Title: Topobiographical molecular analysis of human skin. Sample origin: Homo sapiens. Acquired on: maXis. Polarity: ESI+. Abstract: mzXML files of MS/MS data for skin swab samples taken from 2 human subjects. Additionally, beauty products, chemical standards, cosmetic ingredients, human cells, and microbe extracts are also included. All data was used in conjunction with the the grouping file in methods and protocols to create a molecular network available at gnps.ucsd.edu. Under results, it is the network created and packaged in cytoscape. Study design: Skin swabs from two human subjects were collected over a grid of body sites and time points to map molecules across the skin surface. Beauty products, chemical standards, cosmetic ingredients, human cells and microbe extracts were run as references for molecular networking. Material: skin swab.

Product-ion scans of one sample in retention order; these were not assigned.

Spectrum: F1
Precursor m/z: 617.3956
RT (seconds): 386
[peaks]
    (133.0852;999)
    (291.2283;699)
    (177.1101;650)
    (265.1589;413)
    (273.2175;384)
    (335.2549;384)
    (337.0999;300)
    (491.2823;300)
    (614.4838;295)
    (247.2013;281)
    (221.1355;271)
    (191.1086;256)
    (253.1425;256)
    (597.4527;256)
    (573.3909;246)
    (309.1941;241)
    (615.4803;236)
    (209.1165;231)
$$$$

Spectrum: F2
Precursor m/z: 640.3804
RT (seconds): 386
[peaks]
    (553.2962;999)
    (199.0936;556)
    (200.0957;268)
    (637.4601;259)
    (287.1429;230)
    (303.1386;201)
    (554.2985;197)
    (133.0835;194)
    (630.9390;184)
    (243.1135;178)
    (375.1936;178)
    (365.1382;155)
    (257.1358;152)
    (392.1932;152)
    (620.4252;152)
    (567.3099;149)
    (631.4379;146)
    (633.4039;142)
$$$$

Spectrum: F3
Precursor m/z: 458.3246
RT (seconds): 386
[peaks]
    (315.1769;999)
    (441.3195;857)
    (442.3199;310)
    (133.0823;224)
    (291.2311;178)
    (316.1833;142)
    (121.0630;138)
    (209.1143;121)
    (177.1098;119)
    (165.0941;90)
    (291.0186;57)
    (443.3123;57)
    (336.2438;54)
    (434.7549;54)
    (210.1191;52)
    (439.3769;52)
    (102.0650;50)
    (221.1319;50)
$$$$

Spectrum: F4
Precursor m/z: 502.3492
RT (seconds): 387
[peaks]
    (485.3445;999)
    (359.2045;575)
    (486.3470;343)
    (407.3355;343)
    (291.2301;159)
    (360.2083;143)
    (424.3609;140)
    (408.3377;132)
    (177.1088;116)
    (133.0840;104)
    (335.2562;67)
    (121.0627;61)
    (165.0910;50)
    (487.3527;50)
    (271.1528;47)
    (425.3658;46)
    (292.2329;43)
    (209.1154;33)
$$$$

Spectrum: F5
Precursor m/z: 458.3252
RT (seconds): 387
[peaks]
    (315.1779;999)
    (441.3171;766)
    (316.1815;178)
    (442.3235;158)
    (133.0839;141)
    (165.0917;107)
    (291.2265;98)
    (335.2559;94)
    (227.1262;57)
    (177.1113;44)
    (209.1158;44)
    (121.0652;43)
    (443.3241;40)
    (271.1495;39)
    (317.1843;37)
    (105.0675;35)
    (127.1519;34)
    (134.0889;32)
$$$$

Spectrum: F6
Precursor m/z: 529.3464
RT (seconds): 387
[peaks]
    (403.2321;999)
    (291.2300;931)
    (133.0845;665)
    (177.1104;572)
    (209.1151;436)
    (510.4078;330)
    (509.4028;267)
    (317.2392;247)
    (247.2052;243)
    (526.2462;238)
    (211.1363;218)
    (279.1565;209)
    (121.0634;204)
    (221.1359;204)
    (119.0847;199)
    (147.0791;189)
    (165.0893;175)
    (383.1589;175)
$$$$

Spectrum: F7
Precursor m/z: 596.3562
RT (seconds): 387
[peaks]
    (163.0736;999)
    (149.0554;556)
    (587.4105;455)
    (193.0827;412)
    (105.0322;375)
    (509.2668;356)
    (275.1641;318)
    (133.0851;300)
    (166.0857;287)
    (164.0761;281)
    (221.1336;281)
    (243.1181;281)
    (150.0655;268)
    (254.1397;268)
    (155.0613;262)
    (565.4423;262)
    (347.1659;256)
    (589.3792;250)
$$$$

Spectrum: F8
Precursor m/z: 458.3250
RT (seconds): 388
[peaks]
    (315.1784;999)
    (441.3197;882)
    (316.1800;248)
    (442.3219;227)
    (291.2312;105)
    (133.0845;91)
    (165.0895;87)
    (121.0625;74)
    (177.1118;63)
    (335.2518;60)
    (209.1133;57)
    (253.1405;54)
    (227.1256;43)
    (221.1385;41)
    (247.2024;41)
    (271.1474;35)
    (105.0669;30)
    (443.3292;28)
$$$$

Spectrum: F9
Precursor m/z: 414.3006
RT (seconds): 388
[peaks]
    (271.1522;999)
    (397.2939;304)
    (272.1547;194)
    (165.0889;145)
    (291.2265;89)
    (133.0860;80)
    (163.0742;80)
    (209.1156;64)
    (177.1103;52)
    (134.0876;49)
    (398.2918;48)
    (166.0901;47)
    (147.0800;45)
    (178.1182;43)
    (292.2297;40)
    (183.0998;39)
    (103.0541;29)
    (282.7883;29)
$$$$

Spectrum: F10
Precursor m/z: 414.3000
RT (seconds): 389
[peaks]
    (271.1508;999)
    (397.2943;217)
    (371.1597;150)
    (177.1107;129)
    (227.1241;114)
    (165.0903;91)
    (273.1551;88)
    (121.0647;81)
    (209.1123;67)
    (398.2959;64)
    (107.0535;60)
    (177.0898;57)
    (93.0711;55)
    (210.1265;52)
    (133.0870;50)
    (134.0868;50)
    (353.2039;50)
    (401.2114;50)
$$$$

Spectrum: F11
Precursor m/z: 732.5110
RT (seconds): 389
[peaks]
    (547.3319;999)
    (177.1067;500)
    (221.1372;426)
    (728.4529;426)
    (548.3320;395)
    (265.1600;374)
    (503.3130;343)
    (245.1391;333)
    (365.1330;322)
    (176.1310;291)
    (715.5225;281)
    (274.1756;260)
    (406.1646;260)
    (699.3932;260)
    (131.0454;239)
    (263.0969;239)
    (729.4412;239)
    (155.1023;229)
$$$$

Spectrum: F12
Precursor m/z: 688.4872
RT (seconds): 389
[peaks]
    (503.3049;999)
    (349.1789;174)
    (504.3109;171)
    (473.3370;146)
    (221.1352;139)
    (505.3075;132)
    (353.2155;125)
    (671.4930;125)
    (685.5029;122)
    (177.1105;111)
    (309.1964;108)
    (144.0719;104)
    (397.2426;101)
    (685.4415;101)
    (681.9577;94)
    (593.4565;91)
    (134.0862;87)
    (265.1664;87)
$$$$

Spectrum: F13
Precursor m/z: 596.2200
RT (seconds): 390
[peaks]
    (163.0737;999)
    (149.0576;710)
    (105.0317;573)
    (341.0993;570)
    (193.0838;502)
    (369.1281;295)
    (415.2527;231)
    (342.1045;206)
    (399.1441;193)
    (221.1159;173)
    (150.0596;171)
    (164.0764;96)
    (194.0868;68)
    (400.1352;58)
    (370.1379;57)
    (413.1580;53)
    (583.4359;53)
    (177.1102;52)
$$$$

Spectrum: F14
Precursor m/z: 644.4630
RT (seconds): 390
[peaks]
    (459.2777;999)
    (133.0831;260)
    (177.1118;187)
    (460.2802;162)
    (221.1400;145)
    (461.2895;140)
    (353.2196;122)
    (365.1306;105)
    (641.4102;105)
    (627.4680;85)
    (642.3774;75)
    (371.2229;72)
    (197.1287;70)
    (295.2153;70)
    (137.1332;67)
    (223.1647;67)
    (437.3286;67)
    (119.0847;62)
$$$$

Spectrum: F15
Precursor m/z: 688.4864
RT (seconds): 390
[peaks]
    (503.3054;999)
    (504.3055;477)
    (353.2079;421)
    (177.1061;403)
    (492.3957;394)
    (133.0844;293)
    (265.1570;275)
    (102.0650;266)
    (371.1621;238)
    (651.4254;238)
    (528.2990;229)
    (598.4846;229)
    (230.1415;220)
    (309.1871;220)
    (681.9730;220)
    (89.0605;211)
    (163.0760;211)
    (184.0681;211)
$$$$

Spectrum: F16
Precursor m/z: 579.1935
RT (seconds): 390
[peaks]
    (149.0585;999)
    (163.0737;964)
    (193.0838;586)
    (105.0323;410)
    (164.0759;264)
    (399.1422;218)
    (576.4084;199)
    (415.2551;191)
    (150.0605;168)
    (221.1163;165)
    (572.4009;157)
    (576.2788;157)
    (483.2796;153)
    (577.2786;138)
    (577.3351;126)
    (338.1084;119)
    (296.1999;115)
    (366.1289;111)
$$$$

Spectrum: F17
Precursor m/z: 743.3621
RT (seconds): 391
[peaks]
    (483.3661;999)
    (484.3698;498)
    (314.2860;125)
    (313.2569;119)
    (485.3813;119)
    (313.2845;106)
    (487.1554;100)
    (729.5408;96)
    (127.1152;93)
    (556.3001;93)
    (739.4656;90)
    (492.8193;84)
    (530.2979;84)
    (353.2079;80)
    (378.2296;80)
    (125.0958;77)
    (209.0470;77)
    (229.1443;77)
$$$$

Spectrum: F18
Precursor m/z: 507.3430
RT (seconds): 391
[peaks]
    (498.8508;999)
    (133.0843;666)
    (177.1099;539)
    (199.1183;517)
    (504.8235;482)
    (406.7497;448)
    (499.3532;448)
    (287.2591;367)
    (208.1368;356)
    (287.1445;356)
    (501.3313;356)
    (183.2021;333)
    (485.7980;333)
    (481.1360;321)
    (196.0137;310)
    (465.1654;310)
    (482.2967;310)
    (483.9572;310)
$$$$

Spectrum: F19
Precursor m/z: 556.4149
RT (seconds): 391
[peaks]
    (371.2256;999)
    (372.2281;218)
    (133.0838;134)
    (473.3425;121)
    (177.1096;115)
    (474.3534;72)
    (309.1827;70)
    (265.1625;59)
    (539.4107;54)
    (266.1703;51)
    (450.2721;49)
    (549.8848;49)
    (221.1367;47)
    (284.1792;47)
    (373.2359;47)
    (327.2005;46)
    (540.4171;41)
    (445.8891;36)
$$$$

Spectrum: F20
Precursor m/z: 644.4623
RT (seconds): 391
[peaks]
    (459.2757;999)
    (365.1350;409)
    (133.0846;401)
    (460.2813;394)
    (547.3358;356)
    (627.4582;273)
    (637.9406;265)
    (461.3584;250)
    (129.0547;219)
    (107.0884;204)
    (199.1271;204)
    (343.2649;204)
    (138.1349;197)
    (403.3565;197)
    (547.3683;197)
    (133.0650;189)
    (177.1097;189)
    (243.1539;189)
$$$$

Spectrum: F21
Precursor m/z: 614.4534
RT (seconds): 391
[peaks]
    (597.4552;999)
    (612.4730;512)
    (177.1106;389)
    (221.1342;383)
    (598.4570;363)
    (415.2516;292)
    (612.3998;266)
    (133.0855;260)
    (271.2677;253)
    (441.3332;253)
    (309.1836;234)
    (333.7073;182)
    (99.1179;175)
    (445.2177;175)
    (582.8630;175)
    (153.0957;169)
    (199.0931;162)
    (111.0437;156)
$$$$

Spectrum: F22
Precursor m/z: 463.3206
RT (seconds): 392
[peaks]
    (454.8268;999)
    (457.3085;535)
    (370.7318;511)
    (461.2825;423)
    (221.1356;364)
    (453.3225;353)
    (133.0831;294)
    (455.8207;264)
    (455.3285;253)
    (401.1638;165)
    (456.3226;165)
    (245.1950;159)
    (98.1050;153)
    (265.1550;153)
    (298.1637;153)
    (306.1738;153)
    (371.2285;153)
    (283.1685;147)
$$$$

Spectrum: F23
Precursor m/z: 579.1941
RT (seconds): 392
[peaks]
    (149.0578;999)
    (163.0729;963)
    (105.0326;511)
    (193.0837;359)
    (150.0618;188)
    (576.4095;173)
    (221.1154;140)
    (106.0336;117)
    (341.1000;109)
    (577.4141;104)
    (571.8908;97)
    (577.2868;97)
    (164.0764;92)
    (575.4102;81)
    (232.1152;76)
    (298.7820;76)
    (353.2084;76)
    (160.9856;74)
$$$$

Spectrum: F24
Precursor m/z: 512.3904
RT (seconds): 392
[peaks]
    (327.1992;999)
    (328.2018;205)
    (133.0849;154)
    (177.1094;129)
    (495.3920;91)
    (406.2430;52)
    (496.3943;42)
    (221.1362;41)
    (309.1927;41)
    (283.1698;34)
    (239.1485;29)
    (505.8636;29)
    (414.7578;29)
    (113.1296;26)
    (178.1144;25)
    (265.1629;25)
    (329.2029;24)
    (183.2103;23)
$$$$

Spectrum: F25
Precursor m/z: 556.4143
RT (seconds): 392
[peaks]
    (371.2260;999)
    (539.4097;187)
    (133.0845;175)
    (177.1082;163)
    (372.2314;160)
    (373.2357;107)
    (265.1638;101)
    (473.3394;71)
    (458.7772;65)
    (549.8874;62)
    (540.4221;54)
    (553.3675;54)
    (221.1365;53)
    (315.2865;51)
    (474.3440;51)
    (338.0946;50)
    (117.0863;48)
    (244.2310;48)
$$$$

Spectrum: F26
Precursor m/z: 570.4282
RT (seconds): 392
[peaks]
    (553.4286;999)
    (133.0826;716)
    (554.4360;514)
    (371.2215;500)
    (177.1074;321)
    (477.3777;298)
    (291.2319;253)
    (227.2295;246)
    (221.1363;239)
    (537.3519;239)
    (309.1884;224)
    (471.1883;224)
    (233.0644;216)
    (243.2278;216)
    (331.2134;194)
    (551.4094;194)
    (114.9769;186)
    (125.1258;186)
$$$$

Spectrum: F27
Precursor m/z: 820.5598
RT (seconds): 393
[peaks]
    (803.5725;999)
    (177.1112;560)
    (529.3187;461)
    (804.5704;428)
    (283.0038;373)
    (309.1878;340)
    (89.0587;285)
    (445.8642;274)
    (564.2515;274)
    (653.3705;274)
    (818.5656;274)
    (817.5809;263)
    (199.0595;253)
    (211.1075;253)
    (481.6552;253)
    (487.8623;253)
    (111.0395;241)
    (133.0822;241)
$$$$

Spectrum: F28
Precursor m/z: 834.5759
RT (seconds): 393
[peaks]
    (817.5828;999)
    (133.0857;717)
    (184.0709;347)
    (819.5936;337)
    (402.1717;315)
    (485.2896;315)
    (492.9122;293)
    (169.0970;282)
    (117.0885;271)
    (689.3919;271)
    (818.5846;271)
    (159.0642;250)
    (327.2273;250)
    (241.0351;239)
    (315.2795;239)
    (554.1949;239)
    (663.8250;239)
    (271.2633;228)
$$$$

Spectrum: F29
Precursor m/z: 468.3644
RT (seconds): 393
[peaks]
    (283.1741;999)
    (284.1755;195)
    (133.0848;107)
    (177.1113;103)
    (221.1354;73)
    (462.3272;54)
    (452.3671;53)
    (362.2182;49)
    (451.3589;42)
    (175.0956;36)
    (317.1710;35)
    (285.1831;33)
    (453.3469;33)
    (465.3159;33)
    (299.2360;32)
    (466.3081;30)
    (163.0735;29)
    (413.3443;28)
$$$$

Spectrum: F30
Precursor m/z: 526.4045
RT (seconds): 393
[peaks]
    (509.4026;999)
    (510.4045;260)
    (327.2039;242)
    (523.3027;177)
    (524.4204;159)
    (309.1877;141)
    (177.1090;137)
    (273.2480;130)
    (199.2054;126)
    (337.2710;126)
    (507.3837;119)
    (393.3124;115)
    (403.2243;115)
    (495.3252;108)
    (215.0806;101)
    (375.3238;101)
    (133.0844;97)
    (161.1017;97)
$$$$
